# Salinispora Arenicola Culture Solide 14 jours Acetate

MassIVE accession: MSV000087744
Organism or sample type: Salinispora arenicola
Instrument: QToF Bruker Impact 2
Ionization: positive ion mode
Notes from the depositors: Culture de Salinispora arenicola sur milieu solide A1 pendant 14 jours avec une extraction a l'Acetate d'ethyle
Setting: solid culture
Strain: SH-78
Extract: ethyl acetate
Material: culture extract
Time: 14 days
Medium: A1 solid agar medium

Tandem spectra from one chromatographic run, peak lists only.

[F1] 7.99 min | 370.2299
353.2150 | 213; 352.2111 | 999; 329.2160 | 57; 328.2107 | 217; 311.2047 | 156; 310.2006 | 809; 273.1520 | 33; 272.1495 | 194; 255.1424 | 38; 254.1394 | 342; 230.1455 | 43; 230.0443 | 57; 213.1322 | 90; 212.1287 | 737; 195.1211 | 28; 194.1180 | 173; 115.0945 | 39; 114.0910 | 389; 99.0807 | 38; 97.0842 | 34; 96.0808 | 569; 81.0699 | 34

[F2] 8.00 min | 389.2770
371.2577 | 538; 354.2604 | 219; 354.2487 | 288; 353.2474 | 999; 336.2401 | 168; 335.2366 | 530; 317.2261 | 176; 271.1698 | 256; 263.0663 | 261; 249.0525 | 475; 245.1570 | 292; 227.1412 | 181; 151.0761 | 212; 143.0844 | 182; 125.0960 | 220; 123.0824 | 170; 107.0852 | 239; 105.0706 | 329; 95.0855 | 373; 93.0698 | 174; 83.0851 | 225; 55.0538 | 216

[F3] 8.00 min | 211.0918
194.0773 | 92; 193.0761 | 541; 192.0677 | 103; 185.0705 | 110; 183.1482 | 94; 170.0799 | 80; 169.0763 | 999; 168.0662 | 97; 167.0603 | 186; 166.0639 | 87; 154.0727 | 80; 142.0655 | 83; 141.0533 | 38; 140.0492 | 171; 138.1256 | 51; 115.0548 | 310; 114.0902 | 73; 98.0599 | 149; 95.0854 | 36; 91.0554 | 36; 86.0960 | 116; 70.0646 | 154

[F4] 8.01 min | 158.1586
156.0912 | 118; 153.9598 | 105; 146.9622 | 90; 134.0217 | 76; 131.1171 | 497; 130.0661 | 147; 129.0697 | 105; 126.9741 | 147; 126.9691 | 124; 125.9595 | 107; 125.0019 | 99; 118.0676 | 84; 108.9602 | 250; 106.9923 | 76; 106.9787 | 105; 102.0917 | 999; 97.0671 | 80; 97.0073 | 149; 96.0931 | 109; 90.9467 | 241; 57.0700 | 577; 46.0291 | 206

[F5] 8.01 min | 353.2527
338.2034 | 219; 335.2335 | 195; 328.2147 | 272; 310.2137 | 287; 310.2008 | 375; 297.1819 | 202; 271.1699 | 349; 258.1405 | 213; 258.1349 | 235; 254.1706 | 195; 245.1516 | 281; 240.1218 | 219; 212.1277 | 747; 184.1245 | 209; 157.1025 | 320; 145.1013 | 310; 143.0859 | 266; 123.0809 | 187; 121.0630 | 228; 114.0910 | 492; 105.0708 | 459; 96.0806 | 999

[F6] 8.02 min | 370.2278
353.2393 | 41; 353.2173 | 187; 352.2122 | 999; 329.2139 | 73; 328.2112 | 376; 311.2035 | 126; 310.2014 | 917; 273.1560 | 68; 272.1489 | 429; 255.1432 | 66; 254.1376 | 464; 230.1371 | 124; 230.0423 | 55; 213.1317 | 96; 212.1282 | 950; 194.1189 | 217; 156.1003 | 59; 115.0930 | 38; 114.0914 | 876; 99.0808 | 36; 97.0837 | 53; 96.0807 | 855

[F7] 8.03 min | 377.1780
375.2248 | 66; 281.0806 | 77; 264.0726 | 145; 263.0681 | 999; 249.0492 | 129; 166.0950 | 80; 165.0907 | 699; 151.0753 | 109; 147.0800 | 123; 123.0800 | 108; 121.1047 | 60; 121.1009 | 64; 121.0648 | 76; 119.0854 | 305; 109.1016 | 97; 105.0701 | 162; 97.1012 | 145; 95.0851 | 116; 93.0700 | 232; 91.0542 | 180; 79.0541 | 70; 55.0541 | 126

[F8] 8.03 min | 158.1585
158.1568 | 519; 149.9857 | 121; 143.0725 | 92; 131.1178 | 430; 130.0644 | 131; 128.0281 | 90; 127.0879 | 95; 126.9670 | 101; 125.9628 | 136; 125.0114 | 133; 125.0009 | 164; 119.9528 | 149; 112.0749 | 108; 108.9593 | 435; 103.0569 | 120; 102.0915 | 999; 97.0076 | 271; 90.9464 | 108; 86.0101 | 92; 57.0692 | 446; 55.9331 | 120; 46.0286 | 506

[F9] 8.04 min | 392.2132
390.2291 | 389; 390.1663 | 221; 263.0678 | 999; 249.0522 | 543; 191.1138 | 337; 165.0888 | 283; 163.1099 | 278; 151.0735 | 295; 121.1041 | 248; 119.0855 | 335; 115.0732 | 265; 114.0930 | 198; 111.0807 | 486; 107.0846 | 236; 105.0683 | 248; 97.1001 | 196; 96.0439 | 260; 95.0856 | 203; 93.0692 | 789; 83.0847 | 580; 79.0533 | 228; 69.0685 | 213

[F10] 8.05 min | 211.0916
194.0793 | 75; 193.0759 | 564; 192.0672 | 125; 185.0705 | 63; 183.0561 | 27; 170.0789 | 104; 169.0757 | 999; 168.0675 | 133; 167.0602 | 181; 166.0646 | 54; 142.0650 | 73; 140.0497 | 139; 139.0543 | 33; 116.0575 | 24; 115.0540 | 264; 70.0649 | 65

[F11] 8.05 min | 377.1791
264.0722 | 52; 263.0663 | 608; 250.0555 | 103; 249.0522 | 999; 165.0903 | 328; 152.0779 | 73; 151.0751 | 507; 133.0643 | 107; 123.0799 | 157; 123.0433 | 51; 119.0847 | 161; 109.0653 | 182; 107.0855 | 77; 105.0695 | 304; 98.9831 | 60; 97.1011 | 70; 95.0848 | 99; 93.0695 | 124; 91.0539 | 143; 79.0543 | 171; 69.0697 | 117; 55.0539 | 136

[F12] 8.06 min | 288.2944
245.1239 | 129; 228.2107 | 94; 227.2091 | 195; 227.1989 | 312; 209.0857 | 76; 172.0870 | 76; 143.0852 | 95; 120.0816 | 83; 119.0845 | 70; 114.0976 | 88; 113.0441 | 69; 106.0859 | 999; 105.0726 | 108; 97.0636 | 70; 95.0848 | 86; 93.0699 | 177; 91.0533 | 137; 88.0758 | 945; 81.0696 | 68; 71.0842 | 72; 70.0648 | 221; 57.0696 | 365

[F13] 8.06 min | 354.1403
352.1889 | 378; 352.1782 | 345; 299.1126 | 144; 298.1061 | 999; 297.0978 | 923; 296.0905 | 855; 283.0806 | 136; 282.0795 | 176; 270.1122 | 580; 269.1138 | 138; 269.1027 | 124; 268.0609 | 212; 256.0969 | 214; 212.1274 | 266; 195.0997 | 162; 156.1014 | 184; 126.0924 | 124; 114.0917 | 154; 105.0700 | 152; 99.0816 | 135; 96.0812 | 274; 81.0694 | 217

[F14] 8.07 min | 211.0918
194.0790 | 69; 193.0755 | 562; 192.0681 | 129; 185.0706 | 56; 183.0550 | 26; 170.0792 | 96; 169.0758 | 999; 168.0672 | 134; 167.0603 | 181; 166.0654 | 49; 142.0648 | 62; 140.0490 | 139; 139.0546 | 26; 116.0582 | 22; 115.0541 | 273; 70.0652 | 49

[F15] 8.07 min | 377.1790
277.0814 | 35; 267.0618 | 36; 263.0678 | 127; 250.0550 | 74; 249.0520 | 999; 165.0906 | 77; 152.0789 | 45; 151.0750 | 528; 133.0651 | 82; 123.0803 | 77; 119.0856 | 53; 111.1164 | 36; 109.0649 | 118; 107.0854 | 68; 105.0702 | 341; 98.9843 | 51; 95.0852 | 100; 93.0701 | 56; 91.0542 | 107; 79.0541 | 163; 69.0699 | 117; 55.0542 | 74

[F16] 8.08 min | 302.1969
233.1153 | 174; 232.1117 | 999

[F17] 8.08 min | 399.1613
399.1553 | 999; 397.2225 | 34; 327.1385 | 33; 327.1190 | 101; 326.1178 | 391; 295.0736 | 26; 271.0330 | 53; 262.1481 | 27; 256.1210 | 31; 225.0666 | 26; 212.1360 | 25; 198.1110 | 46; 192.0894 | 36; 180.1284 | 28; 164.1133 | 42; 149.1027 | 27; 123.0800 | 28; 114.0926 | 50; 105.0349 | 30; 96.0820 | 31; 95.0864 | 28; 81.0688 | 25

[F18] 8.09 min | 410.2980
217.1612 | 175; 208.1330 | 732; 195.1423 | 236; 191.1056 | 400; 177.1286 | 362; 164.1143 | 195; 163.1118 | 999; 151.0751 | 274; 149.1325 | 195; 145.1023 | 191; 141.0911 | 345; 138.0915 | 263; 137.0955 | 219; 135.1167 | 255; 123.0810 | 334; 121.1008 | 224; 113.0959 | 227; 109.1013 | 310; 109.0636 | 224; 107.0870 | 335; 99.0442 | 317; 95.0848 | 436

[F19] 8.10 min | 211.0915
194.0791 | 72; 193.0756 | 644; 192.0684 | 137; 185.0706 | 68; 183.0538 | 23; 170.0788 | 119; 169.0759 | 999; 168.0677 | 128; 167.0604 | 215; 166.0648 | 66; 142.0645 | 68; 141.0556 | 28; 140.0498 | 159; 139.0549 | 35; 116.0566 | 32; 115.0543 | 290; 98.0597 | 22; 86.0964 | 23; 70.0650 | 73

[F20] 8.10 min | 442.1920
424.1750 | 60; 406.1638 | 23; 398.1963 | 54; 380.1860 | 25; 311.1104 | 25; 310.1067 | 117; 272.0888 | 23; 268.0966 | 21; 267.0904 | 29; 260.0907 | 84; 258.0764 | 95; 242.0803 | 43; 231.0486 | 105; 230.0443 | 999; 183.1012 | 24; 109.0649 | 126

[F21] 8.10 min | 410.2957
357.2506 | 207; 213.1482 | 209; 208.1348 | 648; 195.1376 | 230; 191.1073 | 462; 177.1310 | 229; 163.1113 | 999; 151.0757 | 392; 149.1340 | 235; 145.1012 | 233; 141.0909 | 516; 138.0908 | 385; 137.0954 | 285; 125.0957 | 260; 123.0811 | 293; 121.1008 | 207; 109.1029 | 257; 109.0643 | 215; 107.0854 | 255; 105.0706 | 230; 99.0450 | 336; 95.0851 | 572

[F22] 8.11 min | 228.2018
211.0929 | 99; 210.0912 | 252; 193.1637 | 72; 175.1481 | 137; 133.1005 | 84; 123.1165 | 79; 119.0849 | 92; 111.0811 | 90; 109.1012 | 725; 107.0851 | 70; 97.1008 | 180; 95.0855 | 999; 93.0697 | 133; 91.0539 | 533; 86.0958 | 94; 83.0859 | 286; 81.0704 | 411; 79.0552 | 123; 69.0695 | 81; 67.0542 | 131; 57.0700 | 97; 55.0543 | 278

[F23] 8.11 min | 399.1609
399.1553 | 999; 397.3303 | 51; 397.2406 | 60; 397.1516 | 46; 382.1860 | 54; 327.1224 | 61; 326.1161 | 176; 266.0994 | 51; 212.1284 | 44; 209.1346 | 39; 186.0677 | 47; 177.1113 | 38; 163.1099 | 63; 161.0947 | 69; 135.1186 | 38; 133.0630 | 36; 128.0489 | 36; 125.0582 | 38; 114.0911 | 74; 105.0339 | 46; 96.0803 | 77; 95.0858 | 45

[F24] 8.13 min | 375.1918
277.0845 | 35; 249.0522 | 53; 233.1155 | 52; 232.1121 | 311; 151.0745 | 25; 145.0842 | 96; 144.0809 | 999; 143.0732 | 23; 117.0697 | 25; 105.0700 | 21

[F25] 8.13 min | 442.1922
424.1753 | 51; 406.1625 | 24; 398.1967 | 61; 380.1865 | 27; 311.1093 | 28; 310.1086 | 117; 272.0906 | 23; 270.1139 | 22; 268.0927 | 28; 267.0878 | 41; 260.0917 | 108; 259.0801 | 23; 258.0750 | 148; 256.1023 | 25; 256.0929 | 23; 254.0838 | 27; 242.0818 | 40; 231.0476 | 107; 230.0443 | 999; 121.1005 | 24; 109.0646 | 149; 89.0594 | 23

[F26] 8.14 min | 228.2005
210.0934 | 226; 175.1477 | 143; 147.1171 | 58; 133.1025 | 113; 123.1160 | 86; 121.1006 | 65; 119.0844 | 60; 109.1011 | 580; 97.1011 | 177; 97.0641 | 85; 96.0874 | 80; 95.0854 | 999; 93.0697 | 107; 92.0575 | 62; 91.0540 | 777; 83.0855 | 221; 81.0699 | 412; 79.0537 | 84; 69.0705 | 76; 67.0539 | 270; 57.0703 | 59; 55.0541 | 409

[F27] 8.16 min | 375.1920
277.0836 | 95; 233.1152 | 57; 232.1114 | 309; 179.1063 | 42; 145.0838 | 96; 144.0803 | 999; 133.1012 | 31; 117.0704 | 23; 105.0696 | 27; 83.0852 | 20; 55.0542 | 24

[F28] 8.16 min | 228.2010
210.0926 | 169; 175.1487 | 125; 133.1004 | 58; 123.1162 | 82; 121.1009 | 51; 119.0842 | 76; 109.1011 | 439; 105.0690 | 79; 97.1003 | 175; 96.0878 | 56; 95.0854 | 999; 93.0692 | 131; 91.0537 | 379; 85.0647 | 53; 83.0854 | 186; 82.0725 | 52; 81.0700 | 386; 79.0542 | 75; 69.0694 | 143; 67.0542 | 185; 57.0699 | 51; 55.0543 | 290

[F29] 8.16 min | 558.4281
558.4258 | 166; 542.4012 | 71; 541.4005 | 213; 541.3917 | 210; 349.2571 | 44; 291.2303 | 45; 291.2150 | 82; 233.1742 | 398; 191.1287 | 44; 177.1127 | 65; 176.1367 | 61; 175.1326 | 544; 133.0865 | 159; 118.0941 | 45; 117.0904 | 999; 115.0751 | 79; 103.0744 | 65; 89.0591 | 237; 87.0433 | 45; 59.0489 | 803; 57.0333 | 91; 45.0331 | 60

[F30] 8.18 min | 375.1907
277.0832 | 145; 233.1174 | 54; 232.1119 | 278; 179.1066 | 70; 161.0955 | 21; 145.0839 | 92; 144.0802 | 999; 133.1009 | 38; 117.0698 | 26; 107.0852 | 25; 105.0691 | 31; 93.0696 | 32; 91.0544 | 31; 83.0858 | 25; 79.0539 | 22; 55.0542 | 36
